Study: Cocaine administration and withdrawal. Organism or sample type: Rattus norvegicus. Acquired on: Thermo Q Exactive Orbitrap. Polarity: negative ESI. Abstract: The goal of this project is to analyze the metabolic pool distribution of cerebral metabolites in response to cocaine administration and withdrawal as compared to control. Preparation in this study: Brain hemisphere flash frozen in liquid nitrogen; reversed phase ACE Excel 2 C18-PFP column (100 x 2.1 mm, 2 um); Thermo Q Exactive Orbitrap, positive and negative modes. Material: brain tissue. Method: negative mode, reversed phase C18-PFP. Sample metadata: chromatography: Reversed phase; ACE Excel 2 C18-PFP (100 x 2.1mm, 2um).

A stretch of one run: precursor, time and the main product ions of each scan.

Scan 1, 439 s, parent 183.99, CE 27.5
68.66 [69]
89.01 [813]
90.99 [100]
100.75 [128]
106.68 [75]
108.96 [122]
124.00 [133]
125.24 [78]
136.97 [91]
139.03 [901]
139.92 [293]
153.05 [64]
165.06 [999]
166.01 [164]

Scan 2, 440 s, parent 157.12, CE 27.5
86.95 [9]
97.96 [6]
111.05 [20]
111.91 [18]
113.00 [64]
114.09 [14]
129.91 [15]
138.04 [8]
139.05 [30]
139.99 [7]
157.11 [999]

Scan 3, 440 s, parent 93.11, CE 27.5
92.88 [999]

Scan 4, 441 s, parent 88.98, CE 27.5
70.89 [6]
88.91 [999]

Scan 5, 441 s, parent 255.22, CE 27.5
193.26 [49]
194.19 [79]
209.51 [53]
210.32 [61]
211.06 [109]
236.24 [385]
236.95 [999]
237.81 [174]
246.00 [248]
246.99 [92]
255.12 [366]

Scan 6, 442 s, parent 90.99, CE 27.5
58.94 [58]
70.99 [109]
74.97 [15]
88.80 [31]
91.00 [999]

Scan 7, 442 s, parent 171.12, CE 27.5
74.92 [46]
108.98 [27]
110.15 [20]
123.00 [21]
125.23 [25]
125.88 [44]
126.97 [383]
127.95 [40]
137.88 [27]
141.19 [28]
152.02 [51]
153.11 [229]
169.58 [32]
171.19 [999]

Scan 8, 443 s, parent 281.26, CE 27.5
110.99 [222]
194.00 [256]
209.21 [191]
223.90 [342]
237.00 [895]
238.24 [713]
253.07 [629]
258.93 [999]
260.21 [364]
262.00 [261]
262.95 [962]
263.77 [839]
271.17 [857]
271.93 [502]

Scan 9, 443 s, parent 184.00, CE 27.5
57.10 [100]
68.90 [77]
88.93 [735]
96.96 [86]
101.06 [89]
109.09 [177]
121.45 [70]
122.98 [91]
124.89 [93]
139.11 [999]
140.13 [298]
143.02 [122]
153.92 [198]
165.08 [855]

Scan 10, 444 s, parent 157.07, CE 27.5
100.77 [14]
111.13 [17]
112.09 [7]
112.95 [66]
114.00 [10]
127.92 [5]
129.10 [6]
139.04 [62]
157.05 [999]

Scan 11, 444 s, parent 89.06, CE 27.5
87.94 [79]
88.92 [999]

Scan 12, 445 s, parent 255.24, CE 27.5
236.81 [999]
237.78 [52]
245.23 [62]
246.96 [69]
255.26 [137]

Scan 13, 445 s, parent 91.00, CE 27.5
58.98 [69]
70.82 [75]
89.02 [49]
90.94 [999]

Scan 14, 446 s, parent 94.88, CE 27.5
94.03 [145]
94.96 [999]

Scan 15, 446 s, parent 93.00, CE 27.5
93.00 [999]

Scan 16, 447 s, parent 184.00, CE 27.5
83.00 [97]
89.08 [935]
109.19 [248]
111.17 [86]
112.86 [114]
114.13 [81]
124.94 [158]
139.03 [936]
140.10 [206]
141.14 [340]
155.24 [224]
165.14 [999]
166.06 [137]
167.06 [72]

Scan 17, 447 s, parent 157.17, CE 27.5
101.00 [35]
111.00 [7]
113.08 [90]
114.12 [10]
116.15 [7]
116.96 [5]
127.16 [19]
128.08 [5]
128.87 [6]
138.93 [106]
157.08 [999]

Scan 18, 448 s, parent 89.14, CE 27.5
88.83 [999]

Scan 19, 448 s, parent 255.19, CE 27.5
235.44 [86]
236.82 [999]
237.94 [120]
245.89 [79]
246.96 [73]
255.31 [365]

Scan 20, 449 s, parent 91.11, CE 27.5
58.97 [47]
70.88 [83]
88.96 [34]
90.90 [999]

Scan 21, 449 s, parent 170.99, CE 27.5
82.92 [28]
99.06 [17]
105.84 [26]
108.80 [21]
112.12 [35]
115.22 [21]
124.99 [43]
126.13 [43]
126.85 [210]
137.74 [49]
143.97 [22]
152.08 [119]
153.07 [149]
170.97 [999]

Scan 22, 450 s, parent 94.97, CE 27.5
77.01 [9]
95.00 [999]
